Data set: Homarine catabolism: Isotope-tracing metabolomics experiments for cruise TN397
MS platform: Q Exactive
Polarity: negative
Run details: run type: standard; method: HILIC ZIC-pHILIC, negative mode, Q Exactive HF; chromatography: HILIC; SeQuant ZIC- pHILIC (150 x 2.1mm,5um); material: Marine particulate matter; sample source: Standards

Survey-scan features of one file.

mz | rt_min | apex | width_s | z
103.0138 | 0.11 | 4.1e4 | 8 | -
98.9657 | 0.13 | 4.4e5 | 12 | -
146.9651 | 0.13 | 1.9e5 | 25 | -
124.0870 | 0.14 | 2.4e5 | 10 | -
211.9462 | 0.14 | 1.1e5 | 8 | -
68.0242 | 0.14 | 6.8e4 | 11 | -
61.0361 | 0.14 | 6.3e4 | 11 | -
161.0825 | 0.16 | 1.9e5 | 7 | -
146.0715 | 0.16 | 1.6e5 | 14 | -
84.9500 | 0.16 | 1.3e5 | 12 | -
158.0464 | 0.16 | 1.0e5 | 6 | -
174.0778 | 0.16 | 9.2e4 | 13 | -
225.0891 | 0.16 | 8.5e4 | 7 | -
213.0892 | 0.16 | 7.9e4 | 6 | -
134.0588 | 0.16 | 7.6e4 | 8 | -
110.0712 | 0.16 | 6.6e4 | 21 | -
183.0669 | 0.16 | 6.2e4 | 10 | -
91.0389 | 0.16 | 6.0e4 | 34 | -
149.0825 | 0.16 | 4.9e4 | 8 | -
211.0733 | 0.16 | 4.8e4 | 5 | -
82.9530 | 0.17 | 2.9e5 | 13 | -
158.0716 | 0.17 | 6.2e4 | 9 | -
114.9350 | 0.19 | 8.6e4 | 11 | -
95.9749 | 0.19 | 6.3e4 | 82 | -
203.0933 | 0.19 | 5.4e4 | 8 | -
165.0188 | 0.19 | 4.7e4 | 6 | -
108.0322 | 0.19 | 4.1e4 | 8 | -
273.0767 | 0.21 | 5.2e4 | 30 | -
211.9118 | 0.21 | 5.0e4 | 8 | -
169.0512 | 0.21 | 4.4e4 | 10 | -
146.0544 | 0.22 | 8.2e4 | 6 | -
248.7660 | 0.22 | 5.9e4 | 9 | -
121.0590 | 0.22 | 4.7e4 | 18 | -
156.9957 | 0.22 | 4.1e4 | 6 | -
134.8937 | 0.24 | 1.2e5 | 24 | -
249.1786 | 0.24 | 4.7e4 | 8 | -
107.0490 | 0.24 | 4.6e4 | 9 | -
336.3276 | 0.25 | 6.4e4 | 33 | -
61.0275 | 0.32 | 7.5e4 | 4 | -
170.9963 | 0.33 | 7.1e4 | 21 | -
114.9351 | 0.35 | 8.6e4 | 13 | -
151.0391 | 0.37 | 4.4e4 | 14 | -
176.0823 | 0.38 | 4.9e4 | 5 | -
80.0242 | 0.38 | 4.1e4 | 9 | -
61.0103 | 0.40 | 5.5e4 | 16 | -
239.1129 | 0.41 | 4.3e4 | 74 | -
96.9590 | 0.44 | 5.1e5 | 15 | -
158.0715 | 0.44 | 5.4e4 | 10 | -
212.2357 | 0.44 | 4.6e4 | 6 | -
61.0004 | 0.46 | 5.2e5 | 26 | -
311.1689 | 0.47 | 7.6e4 | 8 | -
248.7657 | 0.47 | 7.6e4 | 8 | -
211.9115 | 0.47 | 6.2e4 | 7 | -
61.9695 | 0.47 | 5.2e4 | 5 | -
210.0783 | 0.49 | 6.4e4 | 51 | -
94.0035 | 0.49 | 5.0e4 | 14 | -
146.0462 | 0.50 | 5.7e4 | 11 | -
201.0889 | 0.50 | 5.0e4 | 29 | -
169.0512 | 0.50 | 4.4e4 | 10 | -
96.9686 | 0.52 | 4.5e5 | 4 | -
149.0824 | 0.55 | 6.7e4 | 27 | -
199.0733 | 0.55 | 5.8e4 | 16 | -
61.0430 | 0.55 | 4.6e4 | 12 | -
164.0457 | 0.55 | 4.5e4 | 7 | -
222.9697 | 0.57 | 4.0e4 | 14 | -
61.0019 | 0.58 | 2.4e5 | 7 | -
61.0360 | 0.58 | 7.8e4 | 27 | -
249.1781 | 0.60 | 6.1e4 | 21 | -
61.0175 | 0.64 | 4.0e5 | 11 | -
215.0094 | 0.64 | 5.4e4 | 17 | -
211.9118 | 0.64 | 5.1e4 | 10 | -
63.9913 | 0.66 | 4.6e4 | 13 | -
123.0666 | 0.67 | 1.2e5 | 44 | -
211.0734 | 0.67 | 4.8e4 | 7 | -
214.0800 | 0.69 | 1.0e5 | 19 | -
183.0670 | 0.69 | 8.5e4 | 4 | -
147.0303 | 0.69 | 6.8e4 | 71 | -
68.0242 | 0.69 | 6.7e4 | 25 | -
199.1699 | 0.69 | 5.9e4 | 30 | -
158.0715 | 0.69 | 5.8e4 | 10 | -
221.1544 | 0.69 | 5.5e4 | 30 | -
61.0271 | 0.70 | 9.5e4 | 27 | -
63.9994 | 0.73 | 9.0e4 | 64 | -
117.0910 | 0.73 | 8.9e4 | 78 | -
239.1399 | 0.73 | 8.3e4 | 18 | -
140.0456 | 0.73 | 6.9e4 | 28 | -
155.0354 | 0.73 | 6.7e4 | 18 | -
124.0506 | 0.75 | 3.3e5 | 16 | -
222.9698 | 0.75 | 4.1e4 | 6 | -
126.0299 | 0.78 | 4.2e4 | 15 | -
227.2016 | 0.79 | 4.0e4 | 22 | -
93.0334 | 0.82 | 2.8e5 | 54 | -
61.0359 | 0.84 | 1.1e5 | 15 | -
158.0715 | 0.84 | 7.2e4 | 7 | -
311.1689 | 0.84 | 4.9e4 | 25 | -
76.9868 | 0.85 | 3.7e5 | 4 | -
213.0735 | 0.88 | 9.4e4 | 13 | -
115.0029 | 0.88 | 4.2e4 | 24 | -
273.0766 | 0.88 | 4.0e4 | 5 | -
211.9119 | 0.90 | 4.9e4 | 20 | -
61.0015 | 0.91 | 2.3e5 | 6 | -
94.0035 | 0.93 | 5.9e4 | 31 | -
228.0887 | 0.93 | 4.6e4 | 39 | -
100.9845 | 0.95 | 9.0e4 | 96 | -
201.0778 | 0.99 | 6.5e4 | 46 | -
61.0081 | 0.99 | 4.3e4 | 6 | -
473.2828 | 1.01 | 4.8e4 | 27 | -
99.0440 | 1.02 | 4.2e4 | 6 | -
121.0509 | 1.05 | 4.7e5 | 23 | -
122.0349 | 1.05 | 4.0e5 | 40 | -
76.9868 | 1.05 | 2.8e5 | 5 | -
135.0667 | 1.05 | 2.1e5 | 20 | -
111.0189 | 1.05 | 1.5e5 | 73 | -
161.0461 | 1.05 | 1.1e5 | 9 | -
117.0188 | 1.05 | 7.8e4 | 12 | -
93.0447 | 1.05 | 6.7e4 | 71 | -
189.0889 | 1.05 | 5.6e4 | 13 | -
157.0113 | 1.05 | 5.4e4 | 26 | -
119.0478 | 1.05 | 4.5e4 | 6 | -
228.0697 | 1.07 | 5.7e4 | 36 | -
227.1045 | 1.07 | 5.0e4 | 8 | -
116.9333 | 1.07 | 4.2e4 | 10 | -
146.0543 | 1.08 | 5.9e4 | 9 | -
243.0998 | 1.08 | 4.8e4 | 9 | -
93.0196 | 1.08 | 4.6e4 | 9 | -
123.0666 | 1.10 | 1.3e5 | 17 | -
122.0713 | 1.10 | 8.8e4 | 21 | -
213.0893 | 1.10 | 8.5e4 | 7 | -
196.0624 | 1.10 | 7.6e4 | 12 | -
142.0401 | 1.10 | 7.0e4 | 22 | -
134.0588 | 1.10 | 6.9e4 | 17 | -
146.0463 | 1.10 | 6.8e4 | 8 | -
174.0666 | 1.10 | 6.6e4 | 7 | -
110.0712 | 1.10 | 6.4e4 | 14 | -
201.0889 | 1.10 | 5.8e4 | 7 | -
238.1277 | 1.10 | 5.7e4 | 76 | -
191.0570 | 1.10 | 5.2e4 | 6 | -
188.0573 | 1.10 | 4.9e4 | 27 | -
205.0725 | 1.10 | 4.6e4 | 7 | -
214.0809 | 1.11 | 9.9e4 | 16 | -
155.0354 | 1.11 | 4.6e4 | 14 | -
115.0138 | 1.11 | 4.4e4 | 15 | -
235.1213 | 1.13 | 1.2e5 | 34 | -
61.0430 | 1.13 | 5.5e4 | 11 | -
63.9913 | 1.13 | 4.0e4 | 7 | -
61.0273 | 1.14 | 8.4e4 | 11 | -
176.0823 | 1.14 | 5.8e4 | 13 | -
96.9687 | 1.17 | 4.7e5 | 17 | -
214.0813 | 1.19 | 8.7e4 | 6 | -
96.0443 | 1.19 | 6.1e4 | 20 | -
130.0400 | 1.20 | 5.2e5 | 57 | -
186.0779 | 1.20 | 3.2e5 | 19 | -
183.0670 | 1.20 | 6.9e4 | 35 | -
125.0710 | 1.20 | 5.7e4 | 5 | -
99.0552 | 1.20 | 5.0e4 | 40 | -
545.1016 | 1.22 | 1.6e5 | 10 | -
336.3277 | 1.23 | 8.0e4 | 19 | -
290.1401 | 1.25 | 6.0e4 | 5 | -
117.0447 | 1.27 | 7.2e4 | 30 | -
187.0732 | 1.27 | 5.5e4 | 27 | -
201.0778 | 1.27 | 5.5e4 | 6 | -
119.0351 | 1.27 | 5.0e4 | 6 | -
239.0674 | 1.30 | 1.8e5 | 8 | -
293.1763 | 1.30 | 6.7e4 | 28 | -
248.7665 | 1.30 | 5.4e4 | 5 | -
413.0771 | 1.33 | 5.4e5 | 9 | 1
265.9372 | 1.33 | 1.4e5 | 5 | -
323.0631 | 1.33 | 8.3e4 | 5 | -
263.9392 | 1.34 | 1.4e5 | 6 | -
61.0430 | 1.36 | 5.5e4 | 14 | -
333.1923 | 1.37 | 3.1e5 | 8 | 1
174.0666 | 1.37 | 7.2e4 | 18 | -
171.1384 | 1.39 | 1.1e5 | 9 | -
126.0299 | 1.42 | 4.2e4 | 5 | -
317.1244 | 1.43 | 1.8e5 | 6 | -
229.1445 | 1.43 | 7.8e4 | 6 | -
215.0095 | 1.43 | 5.3e4 | 42 | -
149.0824 | 1.43 | 4.9e4 | 6 | -
175.0970 | 1.45 | 1.4e5 | 5 | -
91.0389 | 1.49 | 5.6e4 | 45 | -
215.1286 | 1.49 | 4.2e4 | 7 | -
61.0015 | 1.51 | 2.4e5 | 4 | -
73.0157 | 1.51 | 8.0e4 | 33 | -
155.0354 | 1.51 | 5.5e4 | 17 | -
96.0444 | 1.51 | 4.1e4 | 9 | -
161.0812 | 1.52 | 4.6e5 | 7 | -
303.1087 | 1.52 | 1.8e5 | 6 | -
258.1349 | 1.52 | 1.3e5 | 5 | -
61.0270 | 1.52 | 1.1e5 | 40 | -
171.1019 | 1.52 | 4.9e4 | 5 | -
344.0483 | 1.54 | 1.5e5 | 7 | -
61.0367 | 1.54 | 8.4e4 | 27 | -
83.0433 | 1.54 | 4.5e4 | 15 | -
80.0106 | 1.54 | 4.1e4 | 11 | -
563.1125 | 1.55 | 2.0e5 | 5 | -
303.0345 | 1.55 | 7.6e4 | 6 | -
492.1404 | 1.55 | 5.1e4 | 5 | -
134.8936 | 1.55 | 4.9e4 | 15 | -
227.0036 | 1.55 | 4.2e4 | 6 | -
66.0085 | 1.57 | 4.7e5 | 8 | -
217.1078 | 1.57 | 2.4e5 | 6 | -
131.0704 | 1.57 | 2.1e5 | 7 | -
98.0349 | 1.57 | 1.5e5 | 4 | -
197.1179 | 1.57 | 8.5e4 | 7 | -
140.0456 | 1.57 | 7.3e4 | 28 | -
112.0393 | 1.57 | 6.5e4 | 26 | -
199.0735 | 1.57 | 6.2e4 | 15 | -
164.0458 | 1.57 | 6.1e4 | 7 | -
100.0029 | 1.57 | 6.1e4 | 37 | -
94.0035 | 1.57 | 6.1e4 | 9 | -
125.0710 | 1.57 | 5.2e4 | 14 | -
177.0914 | 1.58 | 1.3e5 | 7 | -
273.0982 | 1.58 | 9.1e4 | 13 | -
245.1031 | 1.58 | 7.0e4 | 5 | -
199.1700 | 1.58 | 7.0e4 | 35 | -
87.0440 | 1.61 | 4.1e5 | 63 | -
123.0666 | 1.61 | 1.7e5 | 9 | -
216.0890 | 1.61 | 1.4e5 | 6 | -
119.0241 | 1.61 | 1.4e5 | 6 | -
165.0774 | 1.61 | 1.2e5 | 22 | -
109.0508 | 1.61 | 1.2e5 | 7 | -
244.1191 | 1.61 | 1.2e5 | 6 | -
225.0891 | 1.61 | 1.0e5 | 17 | -
117.0197 | 1.61 | 1.0e5 | 11 | -
191.0933 | 1.61 | 8.5e4 | 5 | -
158.0716 | 1.61 | 7.7e4 | 25 | -
123.0189 | 1.61 | 7.7e4 | 46 | -
169.0509 | 1.61 | 7.4e4 | 10 | -
146.0544 | 1.61 | 7.1e4 | 10 | -
137.0459 | 1.61 | 6.5e4 | 18 | -
115.0502 | 1.61 | 6.5e4 | 15 | -
188.0572 | 1.61 | 6.3e4 | 8 | -
170.9962 | 1.61 | 6.2e4 | 18 | -
149.0825 | 1.61 | 6.0e4 | 15 | -
119.0353 | 1.61 | 5.9e4 | 5 | -
143.0352 | 1.61 | 5.7e4 | 11 | -
196.0624 | 1.61 | 5.5e4 | 20 | -
165.0402 | 1.63 | 1.7e5 | 7 | -
240.0432 | 1.63 | 1.3e5 | 5 | -
135.0554 | 1.63 | 1.3e5 | 8 | -
213.0882 | 1.63 | 6.5e4 | 16 | -
258.1500 | 1.66 | 5.1e5 | 22 | 1
213.1129 | 1.66 | 2.0e5 | 7 | -
129.0547 | 1.66 | 8.6e4 | 11 | -
321.1459 | 1.66 | 6.4e4 | 11 | -
157.0862 | 1.66 | 5.7e4 | 19 | -
116.9334 | 1.66 | 4.1e4 | 6 | -
215.0922 | 1.67 | 4.9e5 | 6 | 1
201.1128 | 1.67 | 2.7e5 | 6 | -
222.9699 | 1.67 | 5.2e4 | 9 | -
117.0546 | 1.69 | 6.3e4 | 9 | -
249.1778 | 1.69 | 5.5e4 | 10 | -
122.0349 | 1.72 | 3.8e5 | 7 | -
140.0456 | 1.72 | 9.3e4 | 17 | -
72.9919 | 1.72 | 9.3e4 | 24 | -
68.9945 | 1.72 | 8.9e4 | 4 | -
78.9177 | 1.74 | 1.4e5 | 15 | -
91.0389 | 1.74 | 5.7e4 | 11 | -
147.0838 | 1.75 | 2.5e5 | 9 | -
203.0925 | 1.75 | 1.5e5 | 7 | -
61.0042 | 1.75 | 1.2e5 | 12 | -
147.0113 | 1.75 | 4.1e4 | 10 | -
275.1141 | 1.77 | 1.3e5 | 8 | -
159.0478 | 1.77 | 9.0e4 | 7 | -
159.0662 | 1.78 | 4.0e5 | 8 | -
231.0873 | 1.78 | 2.4e5 | 8 | -
80.9157 | 1.78 | 2.1e5 | 15 | -
103.0390 | 1.78 | 1.3e5 | 9 | -
133.0591 | 1.78 | 8.5e4 | 18 | -
95.9750 | 1.78 | 6.0e4 | 15 | -
157.0114 | 1.78 | 5.5e4 | 5 | -
117.0447 | 1.78 | 5.2e4 | 25 | -
191.0378 | 1.80 | 1.3e5 | 4 | -
287.0775 | 1.81 | 4.5e5 | 7 | -
116.0243 | 1.81 | 2.4e5 | 26 | -
139.0504 | 1.81 | 7.6e4 | 26 | -
191.0709 | 1.83 | 3.5e5 | 5 | -
135.0303 | 1.83 | 1.2e5 | 15 | -
61.0359 | 1.83 | 1.2e5 | 7 | -
221.1853 | 1.83 | 8.3e4 | 6 | -
214.0798 | 1.83 | 7.9e4 | 25 | -
110.0237 | 1.83 | 7.5e4 | 14 | -
143.0351 | 1.83 | 5.5e4 | 12 | -
96.9687 | 1.86 | 4.7e5 | 72 | -
63.9994 | 1.86 | 8.7e4 | 51 | -
171.0114 | 1.89 | 2.3e5 | 6 | -
157.0862 | 1.90 | 5.1e4 | 8 | -
158.0352 | 1.90 | 4.2e4 | 6 | -
187.0732 | 1.90 | 4.1e4 | 6 | -
201.0765 | 1.92 | 4.3e5 | 7 | -
138.0186 | 1.92 | 1.1e5 | 28 | -
146.9651 | 1.92 | 9.2e4 | 5 | -
193.0866 | 1.92 | 7.8e4 | 8 | -
139.9372 | 1.92 | 5.3e4 | 10 | -
115.0026 | 1.92 | 4.0e4 | 7 | -
229.0715 | 1.93 | 2.3e5 | 5 | -
117.0910 | 1.93 | 8.8e4 | 18 | -
271.0827 | 1.95 | 1.6e5 | 7 | -
336.3275 | 1.95 | 6.0e4 | 5 | -
206.0819 | 1.98 | 2.0e5 | 7 | -
129.0547 | 1.98 | 1.1e5 | 10 | -
79.0290 | 1.98 | 9.7e4 | 18 | -
112.0506 | 1.98 | 8.0e4 | 8 | -
112.9845 | 1.98 | 5.7e4 | 6 | -
170.9961 | 1.99 | 5.8e4 | 12 | -
135.0442 | 2.01 | 1.4e5 | 7 | -
82.9598 | 2.01 | 7.3e4 | 11 | -
148.0109 | 2.03 | 9.4e4 | 6 | -
159.0302 | 2.03 | 4.2e4 | 11 | -
66.0085 | 2.04 | 5.6e5 | 10 | -
148.0508 | 2.04 | 5.6e5 | 13 | -
122.0349 | 2.04 | 5.1e5 | 13 | -
138.0663 | 2.04 | 3.8e5 | 4 | -
186.0779 | 2.04 | 3.4e5 | 15 | -
175.0619 | 2.04 | 2.9e5 | 4 | -
173.0825 | 2.04 | 2.5e5 | 19 | -
108.0192 | 2.04 | 2.4e5 | 28 | -
198.0781 | 2.04 | 2.3e5 | 20 | -
104.0243 | 2.04 | 1.8e5 | 23 | -
202.0730 | 2.04 | 1.7e5 | 5 | -
269.0669 | 2.04 | 1.7e5 | 7 | -
200.0937 | 2.04 | 1.4e5 | 4 | -
98.0348 | 2.04 | 1.4e5 | 33 | -
174.0779 | 2.04 | 1.3e5 | 15 | -
73.0157 | 2.04 | 1.2e5 | 18 | -
146.0351 | 2.04 | 1.2e5 | 31 | -
117.0447 | 2.04 | 1.2e5 | 5 | -
188.0933 | 2.04 | 1.2e5 | 17 | -
183.0670 | 2.04 | 1.1e5 | 19 | -
68.0242 | 2.04 | 1.0e5 | 12 | -
94.0035 | 2.04 | 9.6e4 | 9 | -
142.0402 | 2.04 | 8.6e4 | 20 | -
84.0443 | 2.04 | 7.8e4 | 20 | -
96.0444 | 2.04 | 6.9e4 | 5 | -
115.0291 | 2.04 | 6.6e4 | 16 | -
124.0381 | 2.04 | 5.6e4 | 16 | -
109.0508 | 2.06 | 1.1e5 | 16 | -
61.0361 | 2.07 | 1.4e5 | 11 | -
115.0050 | 2.07 | 5.2e4 | 8 | -
61.0271 | 2.09 | 1.1e5 | 31 | -
238.1276 | 2.09 | 6.5e4 | 18 | -
226.9896 | 2.09 | 5.9e4 | 17 | -
71.0127 | 2.10 | 3.1e5 | 10 | -
135.9700 | 2.10 | 8.3e4 | 46 | -
124.0596 | 2.10 | 6.7e4 | 15 | -
170.0465 | 2.10 | 4.1e4 | 8 | -
72.9919 | 2.12 | 8.4e4 | 9 | -
109.9410 | 2.12 | 5.2e4 | 8 | -
143.0705 | 2.15 | 2.0e5 | 13 | -
277.0680 | 2.15 | 1.9e5 | 9 | -
137.0459 | 2.15 | 9.9e4 | 28 | -
102.0267 | 2.16 | 5.4e5 | 15 | -
114.9352 | 2.16 | 9.4e4 | 16 | -
123.0805 | 2.16 | 9.1e4 | 6 | -
210.0782 | 2.16 | 8.5e4 | 18 | -
156.0559 | 2.16 | 7.8e4 | 20 | -
293.1764 | 2.16 | 5.7e4 | 5 | -
118.0400 | 2.18 | 4.6e5 | 27 | -
90.0086 | 2.18 | 3.9e5 | 16 | -
322.0395 | 2.18 | 1.2e5 | 5 | -
213.0890 | 2.18 | 8.6e4 | 19 | -
112.0505 | 2.18 | 7.3e4 | 4 | -
204.0888 | 2.18 | 6.6e4 | 10 | -
100.0029 | 2.18 | 6.3e4 | 7 | -
103.0275 | 2.19 | 1.1e5 | 9 | -
115.0503 | 2.19 | 6.5e4 | 7 | -
123.0190 | 2.21 | 9.2e4 | 16 | -
216.0889 | 2.21 | 9.0e4 | 30 | -
164.0457 | 2.21 | 7.2e4 | 11 | -
74.9896 | 2.23 | 3.1e5 | 6 | -
170.9963 | 2.23 | 9.9e4 | 14 | -
93.0002 | 2.24 | 3.7e5 | 5 | -
92.0205 | 2.24 | 2.7e5 | 6 | -
269.0669 | 2.24 | 1.8e5 | 6 | -
93.0179 | 2.24 | 1.5e5 | 8 | -
76.9868 | 2.26 | 3.5e5 | 7 | -
69.0082 | 2.26 | 2.8e5 | 8 | -
94.0400 | 2.26 | 1.5e5 | 8 | -
114.0186 | 2.26 | 1.2e5 | 63 | -
99.0440 | 2.26 | 1.2e5 | 7 | -
84.0272 | 2.26 | 1.1e5 | 23 | -
72.9919 | 2.26 | 9.4e4 | 16 | -
140.0456 | 2.26 | 8.7e4 | 20 | -
115.0390 | 2.27 | 5.0e5 | 4 | -
124.0506 | 2.27 | 4.3e5 | 22 | -
61.1153 | 2.27 | 3.3e5 | 14 | -
205.0715 | 2.27 | 2.4e5 | 16 | -
135.0667 | 2.27 | 2.2e5 | 13 | -
165.0220 | 2.27 | 1.9e5 | 4 | -
137.0347 | 2.27 | 1.6e5 | 11 | -
141.0547 | 2.27 | 1.4e5 | 7 | -
61.0043 | 2.27 | 1.4e5 | 17 | -
225.0892 | 2.27 | 1.3e5 | 31 | -
151.0616 | 2.27 | 1.0e5 | 12 | -
93.0447 | 2.27 | 8.9e4 | 14 | -
109.9409 | 2.27 | 6.1e4 | 28 | -
201.0400 | 2.29 | 3.9e5 | 3 | -
71.0127 | 2.29 | 3.6e5 | 5 | -
61.0272 | 2.29 | 1.3e5 | 21 | -
122.0713 | 2.29 | 9.6e4 | 25 | -
